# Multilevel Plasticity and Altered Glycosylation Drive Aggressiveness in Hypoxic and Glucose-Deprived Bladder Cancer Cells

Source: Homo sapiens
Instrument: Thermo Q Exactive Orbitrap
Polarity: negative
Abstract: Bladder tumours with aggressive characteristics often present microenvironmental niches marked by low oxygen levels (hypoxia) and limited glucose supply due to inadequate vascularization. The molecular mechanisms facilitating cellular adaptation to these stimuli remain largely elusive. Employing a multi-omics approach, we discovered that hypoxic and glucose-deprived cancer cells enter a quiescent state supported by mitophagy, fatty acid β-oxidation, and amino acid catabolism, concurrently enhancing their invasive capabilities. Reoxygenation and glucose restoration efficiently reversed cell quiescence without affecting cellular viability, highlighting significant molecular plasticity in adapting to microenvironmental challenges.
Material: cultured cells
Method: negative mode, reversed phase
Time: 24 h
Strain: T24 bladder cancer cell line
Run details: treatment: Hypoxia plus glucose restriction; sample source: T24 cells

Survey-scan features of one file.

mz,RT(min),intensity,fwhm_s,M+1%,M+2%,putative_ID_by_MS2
111.019,0.88,7.4e5,7,-,-,
221.835,0.88,6.9e5,11,-,-,
440.023,0.88,6.4e5,4,-,-,
303.084,0.88,6.4e5,4,-,-,
132.945,0.90,6.7e6,10,-,-,
89.023,0.90,6.2e6,4,7,-,
216.929,0.90,5.2e6,13,-,-,
274.888,0.90,2.1e6,12,-,-,
198.918,0.90,1.8e6,13,-,-,
232.903,0.90,1.0e6,12,-,-,
154.898,0.90,8.2e5,25,-,-,
158.920,0.90,6.8e5,12,-,-,
162.839,0.93,4.9e7,6,3,32,
176.936,0.93,4.0e6,12,-,-,
146.866,0.93,1.8e6,12,-,-,
144.869,0.93,1.7e6,12,-,-,
222.842,0.93,1.6e6,14,18,66,
159.845,0.93,1.4e6,16,21,-,
336.888,0.93,1.2e6,11,-,-,
224.866,0.93,9.9e5,5,-,-,
208.867,0.93,8.7e5,9,-,-,
268.871,0.93,6.3e5,10,-,-,
130.924,0.93,6.0e5,11,-,-,
160.842,0.95,5.3e7,15,-,-,
96.969,0.95,4.0e7,10,-,-,
89.023,0.95,1.2e7,6,4,-,
194.947,0.95,5.7e6,12,-,-,
161.842,0.95,2.4e6,17,5,64,
314.906,0.95,1.7e6,11,-,-,
166.833,0.95,1.6e6,19,-,-,
206.870,0.95,1.3e6,11,-,-,
284.843,0.95,1.1e6,11,-,-,
158.846,0.97,3.2e6,19,-,-,
78.958,0.97,3.0e6,17,-,-,
290.969,0.97,1.7e6,11,6,-,
96.959,0.99,1.3e7,6,-,-,
216.919,0.99,2.2e6,9,-,-,
154.918,0.99,1.2e6,11,-,-,
115.003,0.99,6.5e5,15,-,-,
117.018,0.99,6.4e5,10,-,-,
213.889,1.01,8.2e5,8,-,-,
119.946,1.03,1.1e6,14,-,-,
186.865,1.03,1.0e6,23,-,-,
257.820,1.07,3.0e6,13,-,-,
255.823,1.07,3.0e6,18,-,-,
259.817,1.07,9.6e5,14,-,-,
168.949,1.07,9.0e5,18,-,-,
102.956,1.12,9.6e5,17,-,-,
205.840,1.14,1.4e7,13,-,-,
207.837,1.14,1.3e7,13,-,-,
209.834,1.14,4.3e6,13,-,-,
177.845,1.14,1.9e6,14,-,-,
179.842,1.14,1.6e6,14,-,-,
163.846,1.14,1.5e6,15,-,-,
157.863,1.14,1.2e6,26,-,-,
203.844,1.14,8.6e5,17,-,-,
164.957,1.14,8.2e5,18,-,-,
219.846,1.14,8.1e5,14,-,-,
127.869,1.14,7.8e5,15,-,-,
187.873,1.16,2.5e6,13,-,-,
189.870,1.16,1.6e6,13,-,-,
161.849,1.16,1.5e6,14,-,-,
125.872,1.16,1.4e6,15,-,-,
159.860,1.16,8.2e5,25,-,-,
215.869,1.22,2.4e6,13,-,-,
197.902,1.22,2.0e6,12,-,-,
164.927,1.22,1.7e6,15,-,-,
217.866,1.22,1.6e6,13,-,-,
199.899,1.22,6.7e5,12,-,-,
241.893,1.22,6.1e5,12,-,-,
306.078,1.29,4.4e7,5,10,4,
135.031,1.29,2.2e7,4,6,-,
128.035,1.29,1.3e7,4,5,-,
178.920,1.29,4.8e6,5,-,-,
174.040,1.29,4.6e6,4,-,-,
302.053,1.29,4.1e6,5,10,-,
213.889,1.29,3.7e6,6,-,-,
328.060,1.29,2.8e6,4,-,-,
214.897,1.29,2.6e6,4,-,-,
362.052,1.29,2.5e6,6,11,-,
201.038,1.29,2.4e6,4,-,-,
215.886,1.29,2.4e6,6,-,-,
346.057,1.29,2.3e6,6,9,-,
90.027,1.29,2.0e6,4,-,-,
359.997,1.29,1.9e6,4,-,-,
216.894,1.29,1.7e6,4,-,-,
111.019,1.29,1.7e6,5,-,-,
358.989,1.29,1.5e6,4,-,-,
180.917,1.29,1.5e6,4,-,-,
147.029,1.29,1.4e6,4,-,-,
279.040,1.29,1.3e6,4,-,-,
146.982,1.29,1.3e6,6,-,-,
323.030,1.29,1.3e6,5,-,-,
347.041,1.29,1.2e6,5,-,-,
404.045,1.29,1.1e6,4,-,-,
662.105,1.29,9.9e5,4,-,-,
233.947,1.29,9.1e5,6,-,-,
395.974,1.29,8.9e5,4,-,-,
243.063,1.29,7.7e5,4,-,-,
150.042,1.29,7.6e5,4,-,-,
174.002,1.29,7.4e5,5,-,-,
267.945,1.29,7.1e5,8,-,-,
208.983,1.29,6.8e5,9,-,-,
304.080,1.29,6.1e5,4,-,-,
187.001,1.29,5.9e5,4,-,-,
320.063,1.31,8.9e6,5,12,-,
188.949,1.31,1.5e6,5,-,-,
180.066,1.31,1.2e6,5,-,-,
218.983,1.31,1.1e6,8,-,-,
176.998,1.31,1.1e6,6,-,-,
342.045,1.31,9.3e5,6,-,-,
157.011,1.31,8.7e5,6,-,-,
115.003,1.35,1.6e6,7,-,-,
146.938,1.37,2.4e6,7,-,-,
205.840,1.40,5.7e6,20,-,-,
207.837,1.40,5.5e6,21,-,-,
209.834,1.40,1.7e6,20,-,-,
187.873,1.40,1.4e6,24,-,-,
189.870,1.40,9.2e5,28,-,-,
215.869,1.42,1.6e6,29,-,-,
267.074,1.46,4.1e6,7,11,-,
130.087,1.46,3.6e6,7,7,-,
117.019,1.46,3.3e6,8,4,-,
282.085,1.46,1.1e6,7,-,-,
276.019,1.46,8.8e5,7,8,-,
161.045,1.53,7.8e5,7,-,-,
179.936,1.55,6.9e5,41,-,-,
207.931,1.59,3.3e6,70,-,-,
164.927,1.59,1.7e6,41,-,-,
196.894,1.68,9.2e5,41,-,-,
164.071,1.73,8.5e6,5,10,-,
310.003,1.73,1.2e6,4,-,-,
294.031,1.73,7.0e5,4,-,-,
218.104,1.81,6.5e6,5,10,-,
307.857,1.83,8.1e5,38,-,-,
115.039,1.83,6.8e5,435,-,-,
239.904,1.90,9.8e5,38,-,-,
304.916,1.92,6.2e5,25,-,-,
203.083,1.97,1.6e6,5,-,-,
342.089,1.97,1.1e6,4,-,-,
91.003,1.97,6.7e5,179,-,-,
198.033,1.99,1.1e8,5,10,32,
496.999,1.99,2.4e6,4,-,-,
332.013,1.99,2.0e6,4,-,-,
323.907,1.99,1.9e6,4,-,-,
286.008,1.99,1.9e6,4,-,-,
181.006,1.99,1.7e6,5,-,-,
304.018,1.99,1.5e6,5,-,-,
162.056,1.99,1.3e6,5,-,-,
314.003,1.99,9.2e5,4,-,-,
255.992,1.99,6.6e5,5,-,-,
288.005,1.99,6.3e5,4,-,-,
334.010,1.99,6.3e5,5,-,-,
343.964,2.01,5.6e6,5,16,32,
327.992,2.01,2.8e6,7,12,32,
350.926,2.01,2.5e6,4,-,-,
266.021,2.01,2.3e6,5,10,34,
333.935,2.01,2.3e6,5,11,59,
325.904,2.01,1.9e6,4,9,-,
360.955,2.01,1.6e6,5,-,-,
352.923,2.01,1.5e6,4,-,-,
498.996,2.01,1.4e6,4,-,-,
342.956,2.01,1.3e6,5,-,-,
377.945,2.01,1.0e6,5,-,-,
342.967,2.01,8.5e5,5,-,-,
312.014,2.01,6.4e5,5,-,-,
178.978,2.03,2.3e7,187,4,1,
150.982,2.03,8.0e6,211,2,-,
145.050,2.03,7.1e6,5,-,-,
206.973,2.03,1.9e6,151,5,-,
256.956,2.05,1.8e6,211,-,-,
129.055,2.07,6.6e5,100,-,-,
277.124,2.14,1.2e6,4,-,-,
233.103,2.32,2.7e6,4,-,-,
159.066,2.36,7.3e5,13,-,-,
165.019,2.40,2.8e6,14,9,-,
178.051,2.40,2.0e6,5,-,-,
186.113,2.54,1.2e6,5,-,-,
209.046,2.60,8.5e6,7,11,-,
131.071,2.69,7.9e5,16,-,-,
173.082,2.71,3.2e6,7,9,-,
159.102,2.75,1.3e6,7,-,-,
307.113,2.86,2.2e6,9,16,5,
171.066,2.91,1.1e6,10,9,-,
353.050,2.93,4.4e6,5,21,-,
423.179,3.02,7.1e5,5,-,-,
157.087,3.06,8.4e5,21,9,-,
252.947,3.08,6.2e5,195,-,-,
187.097,3.15,6.2e6,7,9,-,
226.028,3.17,3.7e6,5,10,29,
240.044,3.25,2.4e6,5,12,31,
195.968,3.28,8.2e5,213,-,-,
145.086,3.41,3.5e6,8,7,-,
121.029,3.43,2.2e6,10,7,-,
182.988,3.60,3.7e7,13,3,-,
112.985,3.60,1.6e7,16,2,-,
228.994,3.60,7.4e6,13,4,-,
245.985,3.60,3.5e6,16,4,-,
132.991,3.60,1.5e6,13,-,-,
366.986,3.60,1.3e6,8,-,-,
296.982,3.60,1.0e6,16,7,-,
201.113,3.69,7.1e5,6,-,-,
230.140,3.71,2.0e6,10,11,-,
159.102,3.71,1.9e6,7,-,-,
171.102,3.73,1.1e6,16,9,-,
138.019,3.75,1.4e6,17,7,-,
168.103,3.75,1.2e6,7,-,-,
337.878,3.82,7.7e5,271,-,-,
146.938,3.84,7.2e6,289,-,-,
228.961,3.84,5.7e6,221,-,-,
308.865,3.84,1.8e6,259,-,-,
250.908,3.84,1.1e6,191,-,-,
104.927,3.84,7.4e5,284,-,-,
306.938,3.84,7.4e5,224,-,-,
228.161,3.84,6.8e5,5,-,-,
182.955,3.84,6.1e5,203,-,-,
526.167,3.89,6.6e5,7,23,-,
239.093,3.91,6.0e5,8,-,-,
333.093,4.06,1.0e6,7,-,-,
192.049,4.06,9.3e5,7,-,-,
159.102,4.19,7.9e5,8,-,-,
310.858,4.21,6.8e5,203,-,-,
211.098,4.26,1.1e6,9,11,-,
215.129,4.26,6.5e5,7,-,-,
325.855,4.32,7.4e5,250,-,-,
183.004,4.37,7.1e5,12,-,-,
242.177,4.39,3.9e6,7,15,-,
171.102,4.43,2.3e6,8,9,-,
190.928,4.54,8.3e6,296,-,-,
102.948,4.54,1.4e6,295,-,-,
103.919,4.54,1.3e6,334,-,-,
401.089,4.54,9.7e5,8,26,-,
152.035,4.58,5.9e5,9,-,-,
320.887,4.61,3.1e6,274,-,-,
319.890,4.63,6.1e5,203,-,-,
307.868,4.63,6.1e5,272,-,-,
189.931,4.74,1.8e6,379,-,-,
288.937,4.74,6.0e5,379,-,-,
240.911,4.76,3.4e6,312,-,-,
194.905,4.80,8.1e5,305,-,-,
251.096,4.91,3.3e6,9,11,5,
257.902,4.93,5.8e5,192,-,-,
173.118,4.98,1.1e6,8,-,-,
236.980,5.06,1.1e6,25,7,-,
183.102,5.06,8.1e5,8,12,-,
221.082,5.09,1.7e6,9,12,-,
209.085,5.09,1.6e6,9,9,5,
484.270,5.24,1.7e7,8,24,4,LPC 12:0; C20H42NO7P [M+HCOO]-
241.899,5.24,6.7e6,278,-,-,
224.909,5.24,6.3e6,282,-,-,
501.260,5.24,1.4e6,8,-,-,
195.906,5.24,1.2e6,269,-,-,
474.241,5.24,1.1e6,8,26,35,
630.201,5.24,7.9e5,8,26,-,
223.912,5.26,7.8e5,311,-,-,
180.919,5.28,1.2e6,263,-,-,
299.198,5.35,1.7e6,7,16,-,
170.884,5.41,1.0e6,295,-,-,
424.248,5.43,3.3e6,8,20,-,
141.867,5.43,2.9e6,261,3,63,
163.928,5.43,1.6e6,265,-,-,
230.956,5.43,9.3e5,92,-,-,
155.896,5.43,8.6e5,257,-,-,
206.922,5.43,5.9e5,379,-,-,
484.269,5.46,9.4e7,8,24,4,LPC 12:0; C20H42NO7P [M+HCOO]-
197.890,5.46,6.3e6,293,-,-,
501.260,5.46,6.2e6,8,22,5,
474.241,5.46,5.2e6,8,23,35,
162.839,5.46,4.0e6,39,-,-,
207.919,5.46,3.0e6,293,-,-,
923.542,5.46,2.8e6,5,44,13,
153.899,5.46,2.7e6,269,-,-,
584.195,5.46,2.4e6,9,30,5,
152.978,5.46,2.4e6,81,-,-,
199.887,5.46,2.2e6,291,-,-,
630.201,5.46,2.1e6,9,25,7,
170.870,5.46,2.0e6,60,-,-,
614.228,5.46,2.0e6,9,25,7,
126.880,5.46,1.9e6,17,5,62,
180.899,5.46,1.8e6,274,-,-,
136.909,5.46,1.5e6,268,-,-,
552.257,5.46,1.4e6,9,25,-,
172.868,5.46,1.4e6,43,-,-,
180.973,5.46,1.3e6,12,-,-,
629.204,5.46,7.0e5,9,-,-,
601.183,5.46,6.2e5,8,32,-,
182.896,5.46,5.8e5,278,-,-,
189.858,5.48,1.1e7,350,-,-,
123.901,5.48,1.4e6,286,-,-,
159.878,5.48,6.7e5,355,-,-,
187.861,5.50,1.7e7,365,-,-,
191.855,5.50,1.8e6,262,-,-,
122.893,5.50,1.3e6,373,-,-,
185.865,5.50,1.0e6,265,-,-,
239.060,5.50,9.4e5,9,-,-,
294.983,5.50,8.8e5,9,-,-,
355.030,5.50,7.3e5,7,-,-,
214.880,5.52,1.7e7,318,-,-,
216.877,5.52,5.6e6,318,-,-,
168.887,5.52,3.1e6,293,3,-,
212.885,5.52,1.1e6,300,-,-,
186.897,5.52,7.3e5,322,-,-,
240.903,5.61,9.4e5,137,-,-,
145.941,5.67,1.4e6,379,-,-,
174.956,5.70,1.5e7,390,-,-,
191.946,5.70,3.0e6,397,-,-,
370.870,5.70,5.8e5,313,-,-,
187.134,5.74,6.0e5,8,-,-,
158.978,5.80,2.7e6,234,-,-,
143.107,5.83,7.1e5,468,10,-,
293.177,6.00,1.1e6,8,22,-,C17H25O4-
146.961,6.13,1.1e6,378,-,-,
158.978,6.29,2.6e6,55,3,-,
200.012,6.29,7.9e5,9,-,-,
225.927,6.29,7.3e5,137,-,-,
304.915,6.42,1.5e6,377,-,-,
279.161,6.44,6.3e5,8,16,-,
166.924,6.44,6.0e5,193,-,-,
164.927,6.46,1.8e6,398,-,-,
242.944,6.46,6.4e5,402,-,-,
162.839,6.48,3.6e6,38,-,-,
239.129,6.51,2.4e6,7,13,-,
327.230,6.57,7.5e5,8,17,-,
512.301,6.59,6.9e5,8,29,-,LPC 14:0; C22H46NO7P [M+HCOO]-
162.839,6.62,4.1e6,13,-,-,
287.082,6.62,2.1e6,7,11,-,
459.204,6.62,2.1e6,7,30,-,
303.054,6.62,1.6e6,7,14,-,
157.123,6.62,1.5e6,7,11,-,
310.016,6.62,6.6e5,7,-,-,
194.082,6.70,3.2e6,7,9,-,
242.083,6.79,4.3e6,7,16,-,
160.842,6.81,4.4e6,132,-,-,
132.867,6.81,2.3e6,275,-,-,
213.883,6.90,1.3e6,193,-,-,
210.867,6.90,1.1e6,155,-,-,
450.264,6.90,8.7e5,7,21,-,LPE 16:1; C21H42NO7P [M-H]-
215.881,6.92,6.2e5,338,-,-,
538.317,6.97,1.5e6,8,24,7,
162.839,6.99,5.4e6,17,-,-,
255.234,6.99,3.9e6,7,17,-,
444.334,6.99,2.8e6,7,27,-,C24H46NO6-
144.102,6.99,1.0e6,7,-,-,
188.093,6.99,8.1e5,7,-,-,
158.978,7.03,2.5e6,8,-,-,
459.204,7.03,7.7e5,7,29,-,
208.098,7.07,6.9e5,8,10,-,
158.978,7.12,2.5e6,13,-,-,
162.839,7.18,5.9e6,9,-,-,
182.988,7.18,5.0e6,38,-,-,
281.249,7.21,2.1e6,7,20,-,
470.350,7.21,1.6e6,8,31,-,
524.280,7.32,7.9e5,5,27,-,
500.280,7.36,1.3e6,7,27,-,
171.139,7.38,8.8e5,20,10,-,
301.098,7.38,8.4e5,7,-,-,
313.080,7.38,7.7e5,7,-,-,
132.867,7.40,2.4e6,41,-,-,
588.333,7.40,5.9e5,7,-,-,LPC 20:4; C28H50NO7P [M+HCOO]-
164.836,7.45,2.0e6,80,-,-,
162.839,7.47,6.0e6,17,-,-,
160.842,7.49,6.4e6,41,-,-,
170.833,7.49,9.4e5,155,6,51,
146.938,7.58,2.1e6,28,-,-,
540.332,7.58,1.3e6,7,29,-,
134.865,7.60,2.3e6,181,-,-,
208.937,7.60,7.4e5,198,-,-,
162.839,7.62,6.4e6,14,-,-,
277.145,7.62,1.4e6,7,18,-,
158.978,7.64,2.2e6,11,-,-,
168.836,7.67,6.2e5,154,-,-,
183.848,7.73,9.2e5,105,-,-,
452.280,7.75,2.0e6,5,21,-,LPE 16:0; C21H44NO7P [M-H]-
160.842,7.80,7.2e6,18,-,-,
283.265,7.80,2.5e6,7,19,-,
472.366,7.80,2.4e6,7,28,-,
164.836,7.82,2.2e6,49,-,-,
162.839,7.84,6.8e6,11,-,-,
540.332,7.84,5.2e6,7,26,5,
478.295,7.89,1.2e6,5,-,-,
239.068,7.91,3.1e6,7,11,-,
132.867,7.91,2.5e6,60,-,-,
158.978,7.91,2.1e6,17,-,-,
136.862,7.91,7.2e5,298,-,-,
566.348,7.95,2.3e6,7,29,6,LPC 18:1; C26H52NO7P [M+HCOO]-
478.295,8.11,4.9e6,7,24,4,LPE 18:1; C23H46NO7P [M-H]-
436.285,8.13,4.3e6,7,23,-,
233.155,8.13,1.1e6,5,16,-,
566.348,8.20,5.4e6,7,30,6,LPC 18:1; C26H52NO7P [M+HCOO]-
583.338,8.20,6.8e5,7,31,-,
250.145,8.24,2.6e6,7,15,-,
182.988,8.31,1.2e7,64,-,-,
157.871,8.31,1.0e6,98,-,-,
524.337,8.31,6.6e5,12,28,-,
188.861,8.44,8.2e5,171,-,-,
186.864,8.46,1.2e6,89,-,-,
182.988,8.51,1.2e7,11,-,-,
228.994,8.74,2.6e6,189,-,-,
182.988,8.76,1.3e7,34,3,-,
776.548,8.76,1.0e6,165,46,20,
